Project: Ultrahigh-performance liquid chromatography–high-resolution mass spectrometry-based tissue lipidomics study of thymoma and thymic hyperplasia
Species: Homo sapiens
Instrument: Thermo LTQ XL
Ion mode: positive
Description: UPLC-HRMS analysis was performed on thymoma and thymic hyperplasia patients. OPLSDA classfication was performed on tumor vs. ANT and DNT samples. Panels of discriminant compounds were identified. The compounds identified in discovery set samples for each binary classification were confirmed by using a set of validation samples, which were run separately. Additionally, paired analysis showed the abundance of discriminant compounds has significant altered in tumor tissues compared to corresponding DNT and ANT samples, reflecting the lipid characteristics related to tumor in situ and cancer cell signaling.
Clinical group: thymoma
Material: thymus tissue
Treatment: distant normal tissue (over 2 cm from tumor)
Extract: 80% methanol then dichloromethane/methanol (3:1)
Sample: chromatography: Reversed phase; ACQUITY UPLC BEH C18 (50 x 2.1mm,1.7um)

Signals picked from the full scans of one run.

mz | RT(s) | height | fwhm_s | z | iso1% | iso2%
760.923 | 431 | 1.5e4 | 7 | 2 | 76 | -
758.041 | 431 | 1.4e4 | 9 | - | - | -
965.915 | 431 | 1.3e4 | 8 | - | - | -
759.944 | 431 | 1.3e4 | 13 | 2 | 95 | -
846.539 | 431 | 1.2e4 | 17 | - | - | -
760.085 | 431 | 1.2e4 | 12 | - | - | -
761.266 | 431 | 1.1e4 | 6 | - | - | -
761.254 | 431 | 9.7e3 | 15 | - | - | -
757.916 | 431 | 8.4e3 | 6 | - | - | -
761.204 | 431 | 7.5e3 | 11 | 3 | 98 | -
189.895 | 432 | 2.8e4 | 15 | - | - | -
758.874 | 432 | 2.8e4 | 13 | 1 | 53 | 39
758.961 | 432 | 2.2e4 | 12 | 3 | 74 | -
429.297 | 432 | 1.7e4 | 10 | - | - | -
759.964 | 432 | 1.5e4 | 11 | 2 | 87 | -
618.185 | 432 | 1.5e4 | 10 | - | - | -
758.076 | 432 | 1.4e4 | 13 | - | - | -
758.061 | 432 | 1.3e4 | 11 | - | - | -
759.017 | 432 | 1.2e4 | 12 | - | - | -
770.560 | 432 | 1.1e4 | 13 | - | - | -
1185.335 | 432 | 8.0e3 | 10 | - | - | -
763.578 | 432 | 7.4e3 | 11 | - | - | -
758.684 | 433 | 8.2e4 | 11 | - | - | -
758.655 | 433 | 6.8e4 | 15 | 1 | 61 | -
758.438 | 433 | 5.2e4 | 12 | 1 | 51 | 24
761.595 | 433 | 3.7e4 | 15 | 1 | 62 | -
758.330 | 433 | 2.7e4 | 13 | 2 | 90 | -
273.493 | 433 | 2.7e4 | 17 | - | - | -
758.297 | 433 | 2.3e4 | 16 | 2 | 103 | -
820.581 | 433 | 2.3e4 | 5 | 1 | 35 | -
759.802 | 433 | 1.8e4 | 13 | - | - | -
759.852 | 433 | 1.4e4 | 13 | 3 | 70 | -
759.093 | 433 | 1.4e4 | 12 | 1 | 55 | -
758.946 | 433 | 1.3e4 | 9 | - | - | -
760.479 | 433 | 1.3e4 | 16 | - | - | -
760.739 | 433 | 1.2e4 | 7 | - | - | -
797.523 | 433 | 1.1e4 | 16 | - | - | -
760.353 | 433 | 1.1e4 | 15 | 3 | 127 | -
761.403 | 433 | 1.1e4 | 13 | - | - | -
761.128 | 433 | 9.3e3 | 11 | - | - | -
1171.840 | 433 | 8.9e3 | 6 | 2 | 131 | -
198.669 | 433 | 8.1e3 | 16 | - | - | -
781.552 | 434 | 4.0e4 | 25 | - | - | -
758.995 | 434 | 2.1e4 | 13 | - | - | -
758.313 | 434 | 2.0e4 | 14 | - | - | -
760.697 | 434 | 1.6e4 | 14 | - | - | -
702.578 | 434 | 1.4e4 | 10 | - | - | -
760.754 | 434 | 1.4e4 | 7 | - | - | -
238.094 | 434 | 7.2e3 | 17 | - | - | -
190.800 | 434 | 7.2e3 | 7 | - | - | -
1008.514 | 434 | 7.1e3 | 18 | - | - | -
196.783 | 435 | 3.4e4 | 9 | - | - | -
171.352 | 435 | 8.7e3 | 7 | - | - | -
171.463 | 435 | 7.7e3 | 6 | - | - | -
196.863 | 435 | 7.7e3 | 11 | - | - | -
806.578 | 435 | 7.7e3 | 7 | - | - | -
785.643 | 436 | 1.8e4 | 11 | - | - | -
192.855 | 436 | 1.5e4 | 11 | - | - | -
783.068 | 436 | 1.3e4 | 8 | - | - | -
784.427 | 436 | 9.5e3 | 4 | - | - | -
759.079 | 436 | 8.1e3 | 8 | - | - | -
784.513 | 437 | 3.2e4 | 9 | 1 | 56 | -
784.651 | 437 | 3.2e4 | 4 | 1 | 66 | -
758.820 | 437 | 2.0e4 | 17 | - | - | -
1185.850 | 437 | 1.2e4 | 7 | - | - | -
122.125 | 437 | 1.0e4 | 7 | - | - | -
192.977 | 437 | 8.5e3 | 9 | - | - | -
784.330 | 437 | 7.2e3 | 10 | - | - | -
1185.834 | 438 | 1.3e4 | 6 | - | - | -
785.669 | 438 | 1.1e4 | 9 | - | - | -
701.574 | 439 | 5.7e4 | 11 | - | - | -
785.552 | 439 | 5.4e4 | 11 | 1 | 23 | -
758.685 | 439 | 3.1e4 | 5 | - | - | -
196.148 | 439 | 2.4e4 | 12 | - | - | -
807.568 | 439 | 2.0e4 | 10 | - | - | -
196.399 | 439 | 1.0e4 | 11 | - | - | -
785.711 | 439 | 9.4e3 | 6 | - | - | -
785.613 | 440 | 5.3e4 | 9 | 1 | 27 | -
784.496 | 440 | 1.6e4 | 10 | - | - | -
784.693 | 440 | 1.6e4 | 11 | - | - | -
784.733 | 440 | 1.3e4 | 9 | - | - | -
900.548 | 440 | 1.1e4 | 12 | - | - | -
806.563 | 441 | 3.3e4 | 12 | - | - | -
705.612 | 441 | 3.0e4 | 6 | - | - | -
759.527 | 441 | 2.1e4 | 7 | 1 | 56 | -
784.707 | 441 | 1.2e4 | 11 | - | - | -
792.586 | 443 | 9.9e4 | 11 | 1 | 44 | 10
775.552 | 443 | 1.3e4 | 9 | - | - | -
705.540 | 443 | 9.5e3 | 11 | - | - | -
819.605 | 444 | 3.8e4 | 11 | 1 | 23 | -
727.571 | 444 | 1.3e4 | 8 | 1 | 43 | -
196.786 | 445 | 1.5e4 | 4 | - | - | -
882.604 | 445 | 9.8e3 | 11 | 1 | 64 | -
632.523 | 446 | 6.1e4 | 10 | 1 | 35 | 9
196.788 | 446 | 1.6e4 | 6 | - | - | -
176.400 | 446 | 7.4e3 | 13 | - | - | -
818.602 | 447 | 7.7e4 | 13 | - | - | -
705.621 | 447 | 2.6e4 | 16 | 1 | 26 | -
706.623 | 447 | 1.1e4 | 14 | - | - | -
769.544 | 447 | 9.9e3 | 11 | - | - | -
